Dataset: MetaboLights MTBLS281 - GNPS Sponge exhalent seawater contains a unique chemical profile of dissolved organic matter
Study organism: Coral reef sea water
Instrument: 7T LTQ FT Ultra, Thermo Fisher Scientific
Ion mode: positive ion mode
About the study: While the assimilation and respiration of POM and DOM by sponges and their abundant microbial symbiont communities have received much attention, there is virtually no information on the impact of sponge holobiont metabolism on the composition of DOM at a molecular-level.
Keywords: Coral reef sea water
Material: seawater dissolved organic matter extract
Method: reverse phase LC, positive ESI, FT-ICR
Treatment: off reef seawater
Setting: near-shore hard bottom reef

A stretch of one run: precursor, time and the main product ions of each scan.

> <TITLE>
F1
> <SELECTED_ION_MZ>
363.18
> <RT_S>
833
peak_mz	I
235.031	6
281.242	4
299.080	9
301.145	3
303.027	6
309.195	6
317.060	21
318.099	6
319.105	6
327.114	27
335.169	4
344.199	9
345.058	100
346.154	6
END

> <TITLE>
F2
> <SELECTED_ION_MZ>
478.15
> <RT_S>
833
peak_mz	I
414.050	2
415.092	2
416.141	2
431.267	3
432.296	2
433.206	3
441.208	4
442.063	51
443.213	3
459.236	26
460.070	100
461.084	11
END

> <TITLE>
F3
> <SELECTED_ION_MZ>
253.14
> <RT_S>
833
peak_mz	I
177.179	3
179.055	3
183.136	3
189.171	4
193.013	8
195.027	3
197.068	4
207.056	21
211.023	5
217.135	14
225.080	9
234.030	3
235.136	100
236.027	11
END

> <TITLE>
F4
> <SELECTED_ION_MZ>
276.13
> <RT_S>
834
peak_mz	I
149.159	5
205.062	6
216.138	6
217.165	6
218.241	5
230.100	20
231.093	7
232.175	7
233.124	5
234.190	9
244.132	5
248.090	20
258.055	100
258.931	11
END

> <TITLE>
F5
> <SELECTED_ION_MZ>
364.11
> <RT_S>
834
peak_mz	I
159.149	11
201.117	38
202.127	11
219.129	16
220.190	16
317.056	15
318.030	19
319.180	20
327.121	16
328.213	22
329.018	21
345.200	66
346.116	100
347.084	70
END

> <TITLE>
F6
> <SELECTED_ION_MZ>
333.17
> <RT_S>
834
peak_mz	I
229.180	3
255.000	3
269.135	7
271.039	5
273.043	10
277.106	3
287.115	22
289.150	10
291.276	3
297.151	19
301.127	4
305.132	4
315.092	100
316.073	5
END

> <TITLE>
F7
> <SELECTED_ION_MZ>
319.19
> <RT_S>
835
peak_mz	I
205.138	2
241.224	3
245.139	4
255.154	7
257.207	2
259.039	7
273.168	19
274.156	2
275.070	9
277.198	5
283.065	19
291.186	5
301.163	100
302.092	4
END

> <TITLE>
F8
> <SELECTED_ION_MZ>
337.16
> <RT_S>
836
peak_mz	I
231.143	3
248.950	3
263.127	3
273.073	6
275.067	5
277.032	10
291.085	21
292.048	4
293.157	4
301.132	13
305.209	4
309.121	7
319.046	100
319.980	12
END

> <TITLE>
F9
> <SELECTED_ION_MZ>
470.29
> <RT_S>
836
peak_mz	I
215.067	12
406.171	3
407.228	5
425.144	3
426.184	4
427.275	2
434.158	4
435.154	39
451.088	3
452.110	40
453.111	100
END

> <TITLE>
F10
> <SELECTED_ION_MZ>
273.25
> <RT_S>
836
peak_mz	I
212.146	100
213.157	21
227.110	3
245.099	2
255.102	14
END

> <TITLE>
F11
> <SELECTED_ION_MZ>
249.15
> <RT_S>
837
peak_mz	I
160.982	16
175.018	4
185.042	6
187.007	10
189.004	10
191.023	4
193.026	4
203.044	13
205.115	5
207.023	8
213.101	7
221.099	9
231.043	100
232.005	2
END

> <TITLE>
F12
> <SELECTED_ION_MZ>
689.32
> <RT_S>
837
peak_mz	I
323.007	5
446.971	6
627.238	6
628.211	9
635.089	7
643.030	14
644.827	29
645.362	9
646.204	9
652.510	6
653.155	25
670.456	40
671.233	100
672.204	15
END

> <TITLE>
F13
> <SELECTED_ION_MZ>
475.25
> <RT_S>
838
peak_mz	I
271.141	5
287.069	7
305.201	6
411.176	11
413.181	8
415.307	6
429.197	12
430.104	10
431.151	8
439.053	33
447.216	5
456.186	30
457.139	100
458.174	16
END

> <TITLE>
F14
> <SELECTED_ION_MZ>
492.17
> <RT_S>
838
peak_mz	I
321.166	4
352.942	5
429.305	3
430.144	3
442.224	13
446.095	6
448.253	4
456.114	6
457.076	3
460.117	3
473.159	6
474.039	100
475.041	10
482.941	3
END

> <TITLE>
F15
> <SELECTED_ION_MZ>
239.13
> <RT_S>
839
peak_mz	I
125.091	2
137.024	9
153.006	10
160.979	5
162.986	3
179.100	9
180.962	6
193.111	10
197.103	19
203.046	6
211.070	7
221.041	100
END

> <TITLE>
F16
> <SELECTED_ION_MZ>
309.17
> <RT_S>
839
peak_mz	I
145.003	6
181.083	4
231.080	4
235.129	4
245.155	7
247.114	5
249.021	7
263.079	26
265.127	8
273.006	15
281.131	6
290.190	9
291.069	100
291.962	6
END

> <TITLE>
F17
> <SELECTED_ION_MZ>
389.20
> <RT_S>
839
peak_mz	I
307.188	3
325.117	8
327.161	5
329.170	6
335.183	3
343.079	14
344.207	3
345.179	7
347.216	3
353.128	14
357.196	4
361.120	4
371.063	100
372.080	4
END

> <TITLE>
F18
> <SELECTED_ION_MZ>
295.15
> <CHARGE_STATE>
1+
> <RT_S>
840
peak_mz	I
231.030	12
233.136	5
235.087	13
237.197	7
239.079	5
249.018	21
250.143	5
251.159	5
252.012	4
253.125	5
259.034	15
267.108	8
277.076	100
278.059	7
END

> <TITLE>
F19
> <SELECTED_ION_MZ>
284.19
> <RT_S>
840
peak_mz	I
196.889	2
210.143	9
224.094	4
238.155	3
239.067	100
240.202	6
241.084	4
248.143	4
249.096	4
254.259	2
255.136	14
256.113	8
266.108	49
267.069	23
END

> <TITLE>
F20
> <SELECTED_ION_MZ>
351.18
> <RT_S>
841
peak_mz	I
259.136	3
261.142	2
273.055	3
287.170	5
289.123	4
291.203	5
297.048	3
305.075	14
306.117	5
307.108	5
315.133	22
332.142	4
333.094	100
334.082	8
END

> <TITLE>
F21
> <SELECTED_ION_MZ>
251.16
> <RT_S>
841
peak_mz	I
172.981	3
177.164	3
187.018	7
189.133	5
191.065	10
193.131	6
194.983	4
205.080	18
207.110	5
209.098	10
215.094	13
223.201	8
233.070	100
234.064	3
END

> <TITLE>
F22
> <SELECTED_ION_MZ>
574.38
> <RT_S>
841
peak_mz	I
414.680	4
429.060	4
461.298	4
512.173	7
520.428	6
528.205	9
529.102	9
530.346	10
537.264	4
538.112	10
539.188	40
542.020	4
556.160	100
557.104	64
END

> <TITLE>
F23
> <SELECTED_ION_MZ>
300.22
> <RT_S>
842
peak_mz	I
156.077	2
174.005	5
208.069	2
226.139	48
240.168	100
240.858	3
254.152	2
255.114	3
272.102	2
282.119	20
283.039	8
END

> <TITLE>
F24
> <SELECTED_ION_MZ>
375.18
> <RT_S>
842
peak_mz	I
275.158	3
301.160	4
311.344	3
315.039	6
321.290	3
329.098	12
330.239	4
331.102	3
333.113	3
339.250	14
347.168	4
356.204	8
357.089	100
358.212	9
END

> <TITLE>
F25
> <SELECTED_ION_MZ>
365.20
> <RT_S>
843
peak_mz	I
287.002	3
301.151	4
303.241	4
305.001	5
311.152	4
319.044	15
320.011	3
321.165	5
329.011	17
333.186	3
336.958	3
346.324	10
347.067	100
348.078	8
END

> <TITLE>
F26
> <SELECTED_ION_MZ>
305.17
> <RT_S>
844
peak_mz	I
205.072	3
241.148	4
243.096	3
245.198	5
247.183	3
249.141	7
259.109	18
261.030	5
263.125	4
269.132	18
277.105	7
286.232	8
287.045	100
288.034	5
END

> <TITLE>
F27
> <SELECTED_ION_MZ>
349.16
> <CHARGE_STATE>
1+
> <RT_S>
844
peak_mz	I
271.167	5
285.214	7
287.129	3
289.070	6
295.190	3
303.076	14
304.163	3
305.134	5
313.180	19
317.055	5
321.051	5
330.020	5
331.109	100
331.997	6
END

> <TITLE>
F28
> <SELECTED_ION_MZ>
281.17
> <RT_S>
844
peak_mz	I
203.074	5
217.026	8
221.042	14
223.261	4
225.047	6
235.093	19
236.090	6
236.999	7
238.081	14
239.201	9
245.088	19
253.115	9
263.058	100
263.906	5
END

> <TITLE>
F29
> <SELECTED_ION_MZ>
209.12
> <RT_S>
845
peak_mz	I
121.007	5
133.127	4
137.108	5
138.973	4
149.041	13
151.000	9
153.045	12
163.007	21
164.961	8
167.034	11
172.937	5
181.082	17
191.055	100
194.117	7
END

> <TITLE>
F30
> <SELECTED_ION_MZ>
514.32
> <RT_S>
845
peak_mz	I
215.204	14
303.331	3
391.282	5
451.049	3
460.213	3
467.833	3
469.063	3
470.159	5
470.955	2
478.231	8
479.244	66
496.115	55
497.206	100
505.498	3
END

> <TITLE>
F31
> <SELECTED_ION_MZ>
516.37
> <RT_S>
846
peak_mz	I
436.855	4
453.330	4
454.077	3
470.038	3
471.270	5
472.225	5
473.074	4
480.091	7
481.202	14
484.019	3
488.168	3
489.313	2
498.142	63
499.183	100
END

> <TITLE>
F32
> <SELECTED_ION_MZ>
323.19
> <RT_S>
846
peak_mz	I
217.217	3
249.196	4
259.134	7
261.161	3
263.152	6
264.983	4
277.074	17
278.088	5
281.135	4
287.077	20
291.084	3
295.081	4
305.132	100
306.104	3
END

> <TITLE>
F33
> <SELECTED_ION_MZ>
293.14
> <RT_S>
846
peak_mz	I
214.994	4
219.153	4
230.995	3
233.078	8
235.068	5
237.091	4
247.009	19
250.981	3
257.131	16
261.107	3
263.118	3
265.224	8
274.192	5
275.068	100
END

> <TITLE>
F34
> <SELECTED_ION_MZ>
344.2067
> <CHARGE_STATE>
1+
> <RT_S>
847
peak_mz	I
130.024	3
148.049	6
212.088	6
218.056	3
284.126	100
298.201	22
299.098	2
326.043	12
327.006	5
END

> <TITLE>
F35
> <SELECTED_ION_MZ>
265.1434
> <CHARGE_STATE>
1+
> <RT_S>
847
peak_mz	I
173.061	5
186.976	5
201.122	4
203.040	4
205.052	11
209.039	6
219.117	18
221.166	5
223.104	6
229.084	13
237.141	8
247.046	100
247.921	4
265.140	6
END

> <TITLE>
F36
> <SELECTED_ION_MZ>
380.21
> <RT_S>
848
peak_mz	I
232.984	5
317.155	16
318.044	9
321.246	5
326.169	6
334.134	14
334.811	10
335.320	13
336.238	8
344.050	17
345.021	14
348.133	5
362.077	100
363.022	53
END

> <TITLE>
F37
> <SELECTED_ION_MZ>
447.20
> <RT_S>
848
peak_mz	I
383.085	7
385.253	4
387.052	12
393.059	4
401.141	17
402.208	4
403.147	7
410.351	4
411.217	16
415.067	4
428.204	17
429.096	100
430.053	11
438.239	5
END

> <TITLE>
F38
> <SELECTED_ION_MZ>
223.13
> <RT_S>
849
peak_mz	I
123.050	3
138.940	4
145.136	3
159.094	5
163.066	29
165.011	8
167.012	5
177.055	29
178.062	5
179.139	3
180.995	8
195.090	14
205.069	100
206.072	5
END

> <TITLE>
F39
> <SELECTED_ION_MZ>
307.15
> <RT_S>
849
peak_mz	I
229.150	4
243.191	5
247.059	13
253.219	4
261.109	18
262.037	5
263.077	8
265.121	4
271.146	17
274.978	4
279.125	5
288.110	16
289.076	100
290.158	8
END

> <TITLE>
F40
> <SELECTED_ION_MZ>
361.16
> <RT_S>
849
peak_mz	I
279.076	3
297.183	7
299.178	3
301.108	6
307.200	5
315.058	15
316.160	3
317.056	3
325.059	14
329.021	3
333.209	4
342.163	8
343.041	100
344.015	5
END

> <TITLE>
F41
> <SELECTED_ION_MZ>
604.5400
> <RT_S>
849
peak_mz	I
477.171	8
521.951	5
542.330	8
543.205	8
544.328	5
557.917	9
560.311	9
561.133	8
568.181	18
569.173	23
570.230	4
586.116	100
587.107	71
595.233	6
END

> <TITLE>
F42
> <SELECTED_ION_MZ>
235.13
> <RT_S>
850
peak_mz	I
133.099	2
136.961	3
147.063	5
151.098	2
160.997	15
171.190	3
173.139	6
175.009	14
179.033	26
189.031	29
192.978	13
199.061	7
207.103	10
217.003	100
END

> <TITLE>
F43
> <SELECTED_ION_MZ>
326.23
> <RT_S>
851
peak_mz	I
193.938	14
262.830	4
266.215	89
269.084	10
270.187	8
280.174	18
281.107	18
282.124	11
290.140	14
291.009	25
293.867	5
298.253	6
308.085	91
308.979	100
END

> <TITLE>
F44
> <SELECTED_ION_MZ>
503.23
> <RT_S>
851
peak_mz	I
375.247	5
413.137	4
425.255	4
439.169	5
441.367	6
449.165	5
457.327	10
458.236	4
459.200	8
467.128	19
471.285	4
485.114	100
486.080	7
494.474	4
END

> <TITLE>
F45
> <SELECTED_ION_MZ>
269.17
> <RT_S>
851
peak_mz	I
141.074	5
173.016	9
195.129	10
205.128	6
209.122	29
213.095	7
215.222	5
223.080	24
225.062	7
226.955	10
233.169	16
241.193	19
251.045	100
252.100	10
END

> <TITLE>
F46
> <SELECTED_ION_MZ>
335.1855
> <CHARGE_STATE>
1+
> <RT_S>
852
peak_mz	I
247.080	2
257.120	3
271.113	5
273.231	3
275.097	5
289.127	14
291.003	3
299.117	15
307.179	3
317.098	100
317.963	3
END

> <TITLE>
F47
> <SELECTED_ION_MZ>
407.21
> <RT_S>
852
peak_mz	I
261.126	4
325.151	5
343.175	9
344.153	4
345.192	8
347.080	4
353.305	5
360.999	10
362.302	4
363.194	6
371.205	16
379.204	7
389.102	100
390.138	13
END

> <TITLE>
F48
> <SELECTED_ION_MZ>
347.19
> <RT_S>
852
peak_mz	I
255.108	3
273.156	3
283.101	7
285.164	3
287.069	6
301.069	16
302.111	4
303.248	6
311.068	15
315.113	3
319.117	5
328.147	4
329.073	100
330.042	6
END

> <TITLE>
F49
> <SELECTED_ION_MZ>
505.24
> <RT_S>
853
peak_mz	I
377.253	5
431.050	5
441.134	7
443.292	4
445.026	4
451.229	6
459.119	7
461.209	7
469.215	20
477.498	4
486.419	4
487.151	100
488.082	15
495.965	5
END

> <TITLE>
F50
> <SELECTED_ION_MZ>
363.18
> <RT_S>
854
peak_mz	I
257.113	4
285.099	3
299.051	9
301.151	4
303.135	6
309.112	4
317.061	14
318.076	3
319.219	5
327.021	18
335.135	3
344.220	9
345.119	100
346.066	5
END

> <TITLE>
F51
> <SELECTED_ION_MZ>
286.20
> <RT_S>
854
peak_mz	I
137.110	5
160.024	9
161.033	6
226.126	100
227.058	3
230.169	3
240.145	20
241.022	3
242.175	2
244.193	3
258.145	5
268.086	20
268.960	11
271.157	6
END

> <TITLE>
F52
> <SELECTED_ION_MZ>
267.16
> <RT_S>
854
peak_mz	I
189.148	5
193.245	4
207.091	8
209.177	7
211.103	6
221.039	27
222.035	4
223.025	15
225.032	6
231.047	20
235.008	4
239.086	14
249.052	100
250.036	8
END

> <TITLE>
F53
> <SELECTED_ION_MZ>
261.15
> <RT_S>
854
peak_mz	I
173.081	6
187.120	7
197.088	17
199.072	5
201.041	17
204.994	5
215.085	47
216.131	8
217.139	7
218.962	23
225.097	10
233.050	15
243.117	100
244.083	8
END

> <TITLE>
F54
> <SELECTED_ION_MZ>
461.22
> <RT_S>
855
peak_mz	I
333.266	6
381.216	3
397.144	5
401.269	5
407.071	6
415.108	16
416.199	6
417.160	9
424.210	3
425.103	24
442.204	15
443.117	100
444.026	14
452.040	3
END

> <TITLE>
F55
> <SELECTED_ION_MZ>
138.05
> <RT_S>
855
peak_mz	I
69.877	3
80.868	4
82.082	6
93.970	4
95.940	100
96.973	39
110.049	25
119.843	64
121.043	13
123.133	3
END

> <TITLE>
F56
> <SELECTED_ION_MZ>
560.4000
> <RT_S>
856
peak_mz	I
432.210	4
433.151	7
461.227	3
481.185	8
498.173	3
514.135	8
515.054	4
516.397	5
517.081	6
524.180	21
525.146	16
542.220	65
543.197	100
551.455	4
END

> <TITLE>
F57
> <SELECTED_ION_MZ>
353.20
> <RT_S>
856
peak_mz	I
189.118	5
207.125	4
279.022	3
289.250	4
293.119	5
299.180	3
307.152	14
308.070	7
309.140	4
317.110	21
325.049	4
333.952	4
335.056	100
336.018	13
END

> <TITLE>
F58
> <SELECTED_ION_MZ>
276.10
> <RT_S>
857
peak_mz	I
189.104	5
204.167	4
216.160	9
230.124	15
231.060	5
232.173	6
239.979	6
244.101	8
247.098	4
248.108	15
257.088	7
258.051	100
258.990	9
261.014	5
END

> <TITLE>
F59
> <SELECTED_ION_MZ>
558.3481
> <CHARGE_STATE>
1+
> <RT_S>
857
peak_mz	I
215.087	16
303.193	4
347.208	9
391.253	2
435.173	8
479.383	6
513.224	4
514.281	3
515.111	2
522.116	7
523.235	87
539.283	3
540.187	27
541.094	100
END

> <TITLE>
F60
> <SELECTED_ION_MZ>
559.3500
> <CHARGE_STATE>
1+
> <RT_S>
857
peak_mz	I
215.067	16
431.191	3
432.106	2
435.030	5
478.990	2
495.359	3
513.336	4
515.128	7
523.168	60
524.159	32
540.192	4
541.156	100
542.069	37
549.792	3
END

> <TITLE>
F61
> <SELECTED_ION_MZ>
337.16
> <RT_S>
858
peak_mz	I
209.137	6
259.155	4
273.185	6
275.236	4
277.108	7
283.148	4
291.124	16
292.094	4
293.237	6
301.153	16
305.194	4
309.279	4
319.102	100
319.987	6
END

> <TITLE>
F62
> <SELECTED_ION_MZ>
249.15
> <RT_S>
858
peak_mz	I
165.017	3
174.995	6
185.077	5
187.049	5
189.044	13
191.085	4
193.105	5
203.160	16
205.064	4
207.067	5
213.156	6
221.033	7
230.989	100
232.061	3
END

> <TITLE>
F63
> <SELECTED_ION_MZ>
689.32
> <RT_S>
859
peak_mz	I
530.364	4
601.652	4
617.115	5
627.428	8
634.600	4
645.126	8
653.255	23
654.171	4
657.364	4
659.000	4
662.534	4
670.266	14
671.022	100
671.711	11
END

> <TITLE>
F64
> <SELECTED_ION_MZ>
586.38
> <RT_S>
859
peak_mz	I
215.179	16
303.061	11
347.096	17
435.228	12
522.342	9
523.347	38
533.245	11
541.327	22
542.274	18
549.984	18
550.844	13
551.378	9
568.036	100
569.064	74
END

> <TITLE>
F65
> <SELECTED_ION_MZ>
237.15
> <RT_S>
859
peak_mz	I
148.988	18
159.124	7
163.158	7
173.067	5
177.072	14
179.150	4
180.987	4
191.075	21
193.068	4
194.983	9
201.082	6
209.020	13
219.093	100
220.039	4
END

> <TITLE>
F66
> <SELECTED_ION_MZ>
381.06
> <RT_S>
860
peak_mz	I
293.150	3
317.117	7
318.121	4
319.070	5
321.151	7
335.115	19
336.193	3
337.170	11
345.092	10
349.010	4
353.025	4
362.243	17
363.071	100
364.083	7
END

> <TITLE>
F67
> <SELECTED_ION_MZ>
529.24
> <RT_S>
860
peak_mz	I
401.184	5
441.132	3
447.428	5
449.441	3
465.303	5
469.099	5
483.223	7
485.210	7
493.180	24
494.185	7
510.163	4
511.088	100
511.609	9
512.168	14
END

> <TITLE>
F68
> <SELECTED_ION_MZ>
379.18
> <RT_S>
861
peak_mz	I
251.089	4
315.063	8
317.116	6
319.094	7
325.163	5
333.049	18
334.137	5
335.025	5
337.072	3
343.103	20
351.050	4
360.168	9
361.054	100
361.996	13
END

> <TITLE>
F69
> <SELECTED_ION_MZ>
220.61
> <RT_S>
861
peak_mz	I
150.972	9
160.037	7
161.063	15
174.128	7
175.021	20
176.150	6
177.030	8
177.974	15
179.020	23
191.978	9
193.126	20
201.919	79
203.052	100
204.160	8
END

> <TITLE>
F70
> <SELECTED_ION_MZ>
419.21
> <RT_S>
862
peak_mz	I
275.175	3
291.093	10
355.141	7
357.290	5
359.196	6
373.088	18
374.188	5
375.197	5
383.236	16
387.143	3
391.192	4
400.144	7
401.127	100
402.047	7
END

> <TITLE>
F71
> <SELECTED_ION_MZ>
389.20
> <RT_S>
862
peak_mz	I
270.229	36
311.307	4
325.193	11
327.106	4
329.205	11
335.245	5
343.062	19
345.209	8
353.195	21
357.131	4
361.046	8
371.116	100
372.172	6
379.751	3
END

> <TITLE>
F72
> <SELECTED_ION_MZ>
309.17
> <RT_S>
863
peak_mz	I
221.073	4
241.020	5
245.195	8
249.018	10
251.093	4
255.060	5
263.000	19
265.187	6
267.134	7
273.058	16
281.067	15
290.133	10
291.046	100
291.960	4
END

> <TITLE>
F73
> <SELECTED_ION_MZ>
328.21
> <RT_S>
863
peak_mz	I
155.086	14
228.167	2
265.159	6
266.305	3
268.120	4
269.202	4
282.064	8
283.074	100
284.138	7
292.032	5
292.987	7
300.077	7
310.145	54
311.144	28
END

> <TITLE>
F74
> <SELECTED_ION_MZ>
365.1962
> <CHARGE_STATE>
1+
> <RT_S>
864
peak_mz	I
237.045	6
301.127	6
303.184	3
305.088	7
307.113	3
311.192	3
319.138	12
320.281	5
329.119	20
333.135	3
337.196	3
346.144	6
347.072	100
348.078	9
END

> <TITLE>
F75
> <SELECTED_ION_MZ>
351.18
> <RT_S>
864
peak_mz	I
272.995	3
277.161	3
287.024	7
291.085	4
293.009	3
297.147	4
305.172	20
306.061	3
307.283	5
315.131	19
323.079	4
332.167	3
333.012	100
334.079	9
END

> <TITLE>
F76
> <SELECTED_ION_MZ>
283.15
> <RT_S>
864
peak_mz	I
123.078	2
181.053	2
204.990	2
209.187	2
223.036	18
225.075	22
237.096	5
239.164	3
241.100	3
247.063	10
250.961	2
255.178	3
264.994	100
266.087	3
END

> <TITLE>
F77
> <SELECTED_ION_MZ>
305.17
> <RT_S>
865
peak_mz	I
203.144	3
205.107	3
207.122	4
231.048	2
241.121	4
245.050	6
247.015	8
259.030	12
260.995	11
263.052	3
269.084	7
277.017	5
286.165	4
287.063	100
END

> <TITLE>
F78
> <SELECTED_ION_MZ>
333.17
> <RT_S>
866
peak_mz	I
206.124	3
245.164	3
255.048	3
259.030	3
269.097	6
271.112	6
273.108	9
287.055	22
289.178	6
297.080	12
301.067	3
305.187	6
315.084	100
316.103	3
END

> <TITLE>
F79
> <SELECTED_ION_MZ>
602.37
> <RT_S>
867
peak_mz	I
215.112	18
303.188	4
347.230	7
391.211	8
435.230	7
479.182	10
523.320	7
556.314	4
557.046	4
558.215	6
566.209	11
567.231	100
584.254	36
585.177	65
END

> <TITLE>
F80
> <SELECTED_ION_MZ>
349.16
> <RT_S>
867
peak_mz	I
221.066	3
267.129	3
271.242	2
275.143	3
285.108	6
289.087	6
303.077	15
305.076	6
313.117	23
317.111	3
321.041	5
330.170	7
331.105	100
332.046	5
END

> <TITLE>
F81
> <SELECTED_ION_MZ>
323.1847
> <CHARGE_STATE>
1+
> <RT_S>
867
peak_mz	I
235.089	37
245.179	3
259.185	6
261.179	4
263.049	6
266.992	3
277.045	14
278.121	3
281.059	3
287.032	15
291.347	3
295.232	4
305.165	100
306.105	4
END

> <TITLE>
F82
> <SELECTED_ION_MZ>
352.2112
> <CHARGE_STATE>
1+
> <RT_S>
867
peak_mz	I
288.141	7
289.116	10
290.157	5
292.082	8
306.092	22
307.145	25
308.197	5
316.064	11
317.169	23
320.099	7
324.027	5
333.138	6
334.001	100
335.043	80
END

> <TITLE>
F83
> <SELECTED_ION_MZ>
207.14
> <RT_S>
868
peak_mz	I
108.992	4
119.047	4
122.941	6
136.974	100
147.100	12
149.049	31
151.009	6
161.127	12
163.046	4
165.028	26
171.017	8
179.064	12
189.028	56
190.016	3
END

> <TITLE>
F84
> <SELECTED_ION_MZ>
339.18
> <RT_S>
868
peak_mz	I
275.216	6
279.200	7
285.180	2
293.048	14
294.215	3
295.196	6
297.119	3
303.115	13
304.033	3
311.171	7
321.008	100
322.120	14
330.058	3
339.175	3
END

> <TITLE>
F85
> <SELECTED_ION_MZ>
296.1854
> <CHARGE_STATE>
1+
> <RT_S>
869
peak_mz	I
159.099	14
160.069	14
185.985	7
221.151	7
236.136	55
236.961	17
250.124	20
251.082	13
252.115	7
260.086	16
261.075	11
277.124	17
278.065	100
279.121	64
END

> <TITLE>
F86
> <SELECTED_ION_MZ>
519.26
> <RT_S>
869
peak_mz	I
373.040	5
391.305	8
437.413	4
455.115	8
457.280	4
465.217	7
473.208	12
475.126	5
476.078	5
483.051	23
484.203	4
500.223	8
501.137	100
502.177	19
END

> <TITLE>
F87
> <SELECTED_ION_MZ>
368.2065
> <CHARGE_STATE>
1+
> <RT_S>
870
peak_mz	I
304.140	4
305.160	13
308.206	97
309.066	4
315.184	4
322.158	28
323.040	30
324.088	7
332.043	14
333.017	22
340.162	7
349.227	14
350.103	86
351.019	100
END

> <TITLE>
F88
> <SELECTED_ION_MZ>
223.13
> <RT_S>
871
peak_mz	I
84.918	3
121.041	7
135.068	4
139.040	15
149.051	4
163.032	29
165.022	6
167.109	4
177.009	25
179.088	5
181.053	11
186.996	6
195.071	12
205.052	100
END

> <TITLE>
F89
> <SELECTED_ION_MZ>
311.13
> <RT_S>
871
peak_mz	I
187.108	3
237.237	4
247.274	4
249.042	3
251.020	14
265.108	17
266.119	4
267.095	4
269.015	10
275.135	15
278.848	6
283.017	14
293.081	100
294.061	10
END

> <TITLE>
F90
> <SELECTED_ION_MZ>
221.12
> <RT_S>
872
peak_mz	I
84.908	5
136.999	23
161.020	6
163.038	11
165.004	92
175.053	7
177.110	3
179.066	5
189.011	3
193.050	6
202.100	2
202.991	100
END

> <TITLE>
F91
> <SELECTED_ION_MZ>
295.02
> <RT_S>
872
peak_mz	I
159.128	6
166.983	5
235.044	7
237.020	22
248.066	7
249.077	25
251.060	5
252.082	5
252.999	5
259.123	17
266.191	6
267.055	13
276.169	34
277.066	100
END
